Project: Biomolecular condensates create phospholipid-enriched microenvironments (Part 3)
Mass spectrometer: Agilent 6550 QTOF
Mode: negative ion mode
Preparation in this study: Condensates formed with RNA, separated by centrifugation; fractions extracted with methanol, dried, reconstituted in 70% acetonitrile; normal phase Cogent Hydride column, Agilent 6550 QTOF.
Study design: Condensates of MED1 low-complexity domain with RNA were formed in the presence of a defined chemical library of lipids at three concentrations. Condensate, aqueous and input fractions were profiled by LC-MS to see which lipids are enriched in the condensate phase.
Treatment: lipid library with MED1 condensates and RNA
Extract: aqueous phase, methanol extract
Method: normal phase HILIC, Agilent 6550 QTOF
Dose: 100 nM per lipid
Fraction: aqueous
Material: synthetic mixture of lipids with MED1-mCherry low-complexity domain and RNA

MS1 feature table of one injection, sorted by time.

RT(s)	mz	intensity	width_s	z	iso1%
319	379.252	3.0e4	115	-	-
331	445.075	3.5e4	14	-	-
338	170.992	3.0e4	65	-	-
338	157.124	2.5e4	18	-	-
346	256.236	3.4e4	118	-	-
354	118.993	2.5e4	10	-	-
366	199.170	2.3e4	14	-	-
367	157.124	2.4e4	31	-	-
377	241.217	2.9e4	106	-	-
377	336.049	2.7e4	13	-	-
387	100.934	2.8e4	61	-	-
409	185.082	2.8e4	51	-	-
409	99.009	2.5e4	17	-	-
409	417.070	2.3e4	9	-	-
410	234.158	2.3e4	7	-	-
427	241.217	2.7e4	4	-	-
427	73.041	2.5e4	9	-	-
455	920.230	3.2e4	40	-	-
455	118.993	2.2e4	5	-	-
459	143.073	2.9e4	11	-	-
461	161.045	3.6e4	7	-	-
473	447.035	1.9e4	33	-	-
475	118.993	2.4e4	90	-	-
477	649.116	2.5e4	40	-	-
478	147.030	2.1e4	4	-	-
479	61.988	3.6e4	129	-	-
479	174.938	3.5e4	39	-	-
480	314.067	2.8e4	47	-	-
483	130.051	2.7e4	10	-	-
483	163.025	2.4e4	28	-	-
483	156.030	2.3e4	13	-	-
483	177.041	2.1e4	19	-	-
484	44.997	2.4e4	75	-	-
484	181.026	2.0e4	12	-	-
487	130.994	1.8e4	70	-	-
488	182.989	1.9e4	50	-	-
488	473.031	1.6e4	19	-	-
488	305.996	1.4e4	5	-	-
488	132.031	1.2e4	5	-	-
489	920.230	1.4e4	9	-	-
489	963.191	1.4e4	15	-	-
491	333.030	1.3e4	6	-	-
491	87.009	1.2e4	7	-	-
492	71.014	3.2e4	14	-	-
492	192.991	1.3e4	69	-	-
493	89.024	3.3e4	16	-	-
493	308.995	3.1e4	12	-	-
493	72.993	1.9e4	70	-	-
493	253.000	1.6e4	5	-	-
493	942.212	1.3e4	8	-	-
494	232.980	2.6e4	5	-	-
494	220.989	2.0e4	71	-	-
494	187.025	1.2e4	5	-	-
494	314.926	1.1e4	66	-	-
494	205.160	1.0e4	7	-	-
494	121.030	9.6e3	5	-	-
495	264.967	2.5e4	10	-	-
495	326.993	1.1e4	7	-	-
495	225.011	2.2e4	15	-	-
495	329.038	1.2e4	8	-	-
496	157.124	3.3e4	108	-	-
496	244.989	1.9e4	71	-	-
497	171.139	3.5e4	115	-	-
497	165.021	1.9e4	63	-	-
497	136.994	1.6e4	64	-	-
497	210.993	1.3e4	6	-	-
498	209.014	3.2e4	8	-	-
498	170.992	2.1e4	78	-	-
498	215.067	1.2e4	10	-	-
498	129.020	1.1e4	27	-	-
498	180.991	1.1e4	66	-	-
498	282.034	1.0e4	49	-	-
499	273.087	3.7e4	13	-	-
499	143.108	2.6e4	82	-	-
499	60.993	2.0e4	14	-	-
499	509.013	1.4e4	16	-	-
499	287.953	1.1e4	5	-	-
499	308.188	1.1e4	63	-	-
499	311.295	1.1e4	62	-	-
499	146.989	1.1e4	62	-	-
500	483.135	2.5e4	10	-	-
500	204.016	2.2e4	9	-	-
500	333.034	1.9e4	10	-	-
500	208.935	1.8e4	11	-	-
500	267.014	1.6e4	69	-	-
500	249.976	1.5e4	25	-	-
500	430.835	1.4e4	9	-	-
500	1035.994	1.4e4	66	-	-
500	277.001	1.3e4	8	-	-
500	295.158	1.2e4	66	-	-
501	336.898	1.9e4	13	-	-
501	217.043	1.8e4	6	-	-
501	275.165	1.8e4	69	-	-
501	100.005	1.4e4	64	-	-
501	380.254	1.3e4	66	-	-
501	487.028	1.3e4	14	-	-
502	146.045	3.0e4	7	-	-
502	250.003	1.9e4	10	-	-
502	357.026	1.6e4	23	-	-
502	39.004	1.6e4	66	-	-
502	181.026	1.2e4	16	-	-
503	289.961	2.1e4	9	-	-
503	204.053	1.9e4	7	-	-
503	112.937	1.9e4	23	-	-
503	161.044	1.4e4	4	-	-
503	356.009	1.4e4	10	-	-
503	119.035	1.3e4	68	-	-
504	234.999	1.7e4	44	-	-
504	246.992	1.3e4	9	-	-
504	259.005	1.1e4	55	-	-
504	285.004	1.0e4	65	-	-
504	305.010	8.8e3	9	-	-
505	253.002	2.3e4	61	-	-
505	207.051	2.1e4	9	-	-
505	135.971	1.0e4	52	-	-
505	73.029	9.7e3	17	-	-
505	241.003	8.6e3	4	-	-
505	115.040	8.1e3	17	-	-
505	475.014	7.0e3	16	-	-
505	378.017	6.8e3	17	-	-
506	433.015	2.2e4	31	1	34
506	323.019	2.0e4	17	-	-
506	168.991	1.9e4	76	-	-
506	725.092	1.4e4	12	-	-
506	431.013	1.1e4	19	-	-
506	412.029	9.5e3	18	-	-
506	487.019	9.2e3	19	-	-
506	437.013	7.8e3	10	-	-
506	448.024	7.3e3	16	-	-
506	823.061	6.8e3	10	-	-
506	416.019	6.3e3	16	-	-
506	557.018	6.2e3	8	-	-
506	573.015	6.1e3	7	-	-
506	551.017	6.0e3	16	-	-
506	607.020	5.9e3	12	-	-
507	142.996	1.2e4	66	-	-
507	845.049	8.7e3	11	-	-
507	545.014	8.3e3	16	-	-
507	525.017	7.5e3	13	-	-
507	339.011	6.9e3	18	-	-
507	527.011	6.2e3	11	-	-
507	508.039	6.1e3	7	-	-
507	569.015	6.0e3	10	-	-
507	312.013	6.0e3	10	-	-
507	589.019	5.2e3	7	-	-
508	297.280	1.8e4	72	-	-
508	530.991	1.7e4	23	-	-
508	330.892	1.6e4	49	-	-
508	276.997	1.5e4	69	-	-
508	509.005	1.1e4	16	-	-
508	304.025	1.1e4	5	-	-
508	385.006	8.2e3	20	-	-
508	505.013	7.0e3	17	-	-
508	297.010	6.8e3	14	-	-
508	453.009	6.6e3	14	-	-
508	485.011	6.3e3	16	-	-
508	535.013	6.1e3	10	-	-
509	413.022	8.8e3	20	-	-
509	427.003	7.9e3	17	-	-
509	517.009	7.7e3	15	-	-
509	323.524	6.4e3	14	-	-
509	549.018	6.1e3	14	-	-
509	479.013	5.9e3	13	-	-
509	223.005	5.8e3	8	-	-
510	216.909	3.5e4	18	-	-
510	199.134	1.3e4	63	-	-
510	274.021	1.1e4	10	-	-
510	205.029	1.0e4	12	-	-
510	407.144	8.0e3	13	-	-
510	361.019	8.0e3	7	-	-
510	252.133	7.2e3	17	-	-
510	194.089	7.2e3	16	-	-
510	236.884	6.5e3	5	-	-
510	489.015	6.3e3	5	-	-
510	571.019	6.1e3	8	-	-
510	372.051	5.8e3	8	-	-
511	196.923	2.9e4	13	-	-
511	336.859	1.7e4	19	-	-
511	274.897	1.5e4	26	-	-
511	210.994	1.3e4	8	-	-
511	231.008	1.2e4	23	-	-
511	193.038	8.8e3	10	-	-
511	149.046	8.5e3	6	-	-
511	459.004	7.3e3	14	-	-
511	405.012	6.9e3	6	-	-
511	539.020	5.8e3	8	-	-
512	173.081	2.8e4	21	-	-
512	455.003	1.4e4	32	-	-
512	197.020	1.0e4	14	-	-
512	197.155	9.0e3	16	-	-
512	296.923	8.3e3	16	-	-
512	456.807	7.8e3	12	-	-
512	324.020	7.8e3	15	-	-
512	314.872	7.5e3	8	-	-
512	101.002	7.1e3	11	-	-
512	463.015	6.4e3	11	-	-
512	437.009	6.2e3	12	-	-
512	429.016	5.9e3	13	-	-
512	575.009	5.3e3	5	-	-
512	395.006	5.3e3	11	-	-
513	97.960	3.2e4	44	-	-
513	156.928	1.8e4	46	-	-
513	173.957	1.6e4	35	-	-
513	226.004	9.4e3	18	-	-
513	158.939	8.7e3	19	-	-
513	212.987	8.3e3	14	-	-
513	267.125	8.0e3	16	-	-
513	552.974	7.7e3	6	-	-
513	178.934	6.7e3	12	-	-
513	320.012	6.1e3	9	-	-
513	338.013	5.7e3	10	-	-
514	185.155	2.1e4	75	-	-
514	129.092	1.7e4	69	-	-
514	196.886	1.3e4	12	-	-
514	298.024	9.8e3	19	-	-
514	213.150	9.4e3	50	-	-
514	320.998	8.7e3	14	-	-
514	225.146	8.5e3	19	-	-
514	493.011	7.0e3	15	-	-
514	401.013	6.9e3	9	-	-
514	101.934	6.3e3	11	-	-
514	114.934	6.3e3	8	-	-
514	581.020	6.1e3	17	-	-
514	286.002	6.1e3	12	-	-
514	232.011	5.5e3	6	-	-
515	334.863	2.3e4	29	-	-
515	330.028	1.4e4	10	-	-
515	225.007	1.1e4	16	-	-
515	294.983	1.1e4	52	-	-
515	352.033	9.6e3	7	-	-
515	287.012	8.9e3	7	-	-
515	650.935	6.7e3	14	-	-
515	356.888	6.4e3	5	-	-
515	511.014	6.1e3	8	-	-
515	306.011	5.4e3	11	-	-
515	541.013	5.4e3	7	-	-
516	294.944	1.9e4	70	-	-
516	284.941	1.2e4	18	-	-
516	205.160	1.1e4	51	-	-
516	178.963	1.0e4	17	-	-
516	352.037	9.9e3	7	-	-
516	305.005	9.2e3	12	-	-
516	187.998	8.5e3	8	-	-
516	140.000	8.0e3	17	-	-
516	267.233	7.9e3	16	-	-
516	634.060	7.3e3	17	-	-
516	218.944	7.1e3	9	-	-
516	236.999	6.9e3	9	-	-
516	215.092	6.8e3	8	-	-
516	283.010	6.4e3	10	-	-
516	350.911	6.4e3	10	-	-
516	283.154	6.3e3	5	-	-
516	495.016	6.3e3	16	-	-
516	254.011	5.9e3	7	-	-
516	489.020	5.5e3	7	-	-
517	129.056	2.0e4	72	-	-
517	227.040	1.7e4	64	-	-
517	189.051	1.2e4	8	-	-
517	182.013	1.0e4	22	-	-
517	227.133	9.9e3	27	-	-
517	355.008	8.5e3	17	-	-
517	476.997	7.7e3	8	-	-
517	407.015	7.2e3	16	-	-
517	113.926	6.8e3	15	-	-
517	461.013	6.1e3	14	-	-
517	137.998	6.0e3	5	-	-
517	88.004	6.0e3	12	-	-
518	185.117	9.4e3	51	-	-
518	127.002	9.3e3	50	-	-
518	430.836	7.2e3	7	-	-
518	297.244	7.1e3	16	-	-
518	350.011	6.6e3	15	-	-
518	454.009	6.1e3	5	-	-
518	224.020	5.9e3	8	-	-
519	353.002	1.2e4	14	-	-
519	238.983	1.1e4	23	-	-
519	376.025	8.7e3	18	-	-
519	406.160	8.3e3	19	-	-
519	242.221	7.2e3	18	-	-
519	405.017	7.0e3	9	-	-
519	153.025	6.5e3	13	-	-
519	726.086	5.8e3	4	-	-
520	199.170	3.3e4	116	-	-
520	357.022	1.2e4	22	-	-
520	351.033	1.2e4	16	-	-
520	201.113	8.9e3	20	-	-
520	241.006	8.2e3	45	-	-
520	412.842	8.0e3	8	-	-
520	345.146	7.7e3	18	-	-
520	324.918	7.0e3	15	-	-
520	300.012	5.8e3	16	-	-
521	371.868	8.2e3	6	-	-
521	199.098	7.6e3	18	-	-
521	215.129	6.2e3	16	-	-
522	276.046	2.7e4	16	-	-
522	34.968	8.8e3	17	-	-
522	423.011	8.3e3	21	-	-
522	367.213	8.1e3	18	-	-
523	382.017	1.5e4	14	-	-
523	147.030	1.5e4	14	-	-
523	243.087	1.4e4	12	-	-
523	115.077	1.3e4	63	-	-
523	364.033	1.0e4	8	-	-
523	130.531	9.9e3	4	-	-
523	330.022	9.3e3	27	-	-
523	61.018	8.4e3	19	-	-
524	174.088	2.4e4	26	-	-
524	515.998	9.4e3	8	-	-
524	275.088	8.1e3	9	-	-
525	244.057	8.7e3	13	-	-
526	249.975	1.5e4	40	-	-
526	309.001	1.2e4	54	-	-
526	131.945	1.1e4	52	-	-
526	393.267	9.7e3	49	-	-
526	140.988	9.1e3	14	-	-
527	157.001	1.8e4	65	-	-
527	324.027	1.0e4	19	-	-
527	231.003	9.2e3	13	-	-
527	508.047	7.9e3	19	-	-
528	270.992	1.1e4	32	-	-
529	94.981	2.9e4	99	-	-
529	341.045	1.6e4	22	-	-
529	227.165	1.1e4	8	-	-
529	460.018	9.5e3	16	-	-
529	281.248	8.7e3	50	-	-
530	159.067	3.7e4	32	-	-
530	160.063	1.9e4	10	-	-
530	365.236	1.5e4	69	-	-
530	337.205	1.1e4	52	-	-
530	158.939	8.6e3	25	-	-
531	201.077	1.3e4	11	-	-
531	418.026	1.1e4	23	-	-
531	343.020	9.7e3	11	-	-
531	376.024	8.5e3	17	-	-
531	236.005	8.3e3	4	-	-
531	298.027	8.1e3	14	-	-
531	401.018	7.1e3	18	-	-
531	128.997	7.0e3	21	-	-
532	305.998	2.4e4	16	-	-
532	242.988	2.1e4	75	-	-
532	234.998	1.7e4	32	-	-
532	204.017	1.3e4	11	-	-
532	261.034	1.3e4	16	-	-
532	156.029	1.2e4	13	-	-
532	154.015	1.1e4	12	-	-
532	333.026	9.9e3	6	-	-
532	325.310	9.3e3	27	-	-
532	169.956	8.9e3	11	-	-
532	192.000	7.8e3	10	-	-
532	242.111	6.4e3	14	-	-
532	288.006	6.4e3	9	-	-
533	161.045	2.1e4	9	-	-
533	226.996	1.5e4	23	-	-
533	201.113	8.3e3	25	-	-
533	134.034	7.4e3	8	-	-
533	320.022	7.1e3	10	-	-
533	270.008	7.0e3	19	-	-
533	392.051	6.7e3	8	-	-
533	191.038	6.4e3	12	-	-
533	287.010	6.3e3	12	-	-
533	164.035	6.2e3	8	-	-
533	381.251	5.8e3	8	-	-
534	207.139	3.1e4	107	-	-
534	213.186	2.1e4	78	-	-
534	301.030	1.8e4	18	-	-
534	321.001	1.1e4	13	-	-
534	92.996	9.4e3	26	-	-
534	210.932	8.6e3	11	-	-
534	139.999	8.5e3	24	-	-
534	61.018	8.3e3	25	-	-
534	383.974	8.2e3	8	-	-
534	257.139	8.2e3	50	-	-
534	231.956	7.0e3	8	-	-
535	173.047	2.4e4	9	-	-
535	306.962	1.9e4	69	-	-
535	182.994	1.6e4	9	-	-
535	324.190	1.5e4	66	-	-
535	616.059	1.3e4	51	-	-
535	302.999	1.3e4	38	-	-
535	281.103	1.1e4	64	-	-
535	370.015	1.1e4	10	-	-
535	334.021	9.6e3	25	-	-
535	212.981	8.8e3	20	-	-
535	113.989	8.0e3	16	-	-
535	269.002	7.7e3	7	-	-
535	209.012	7.3e3	21	-	-
535	276.035	7.2e3	7	-	-
535	194.089	7.2e3	24	-	-
535	491.009	6.7e3	8	-	-
535	254.009	6.5e3	8	-	-
535	230.012	6.4e3	8	-	-
535	332.020	6.2e3	12	-	-
535	443.015	5.7e3	5	-	-
536	211.134	2.5e4	86	-	-
536	117.928	1.5e4	59	-	-
536	210.006	1.4e4	18	-	-
536	227.130	1.2e4	64	-	-
536	235.922	1.2e4	51	-	-
536	170.011	9.6e3	24	-	-
536	273.080	9.0e3	12	-	-
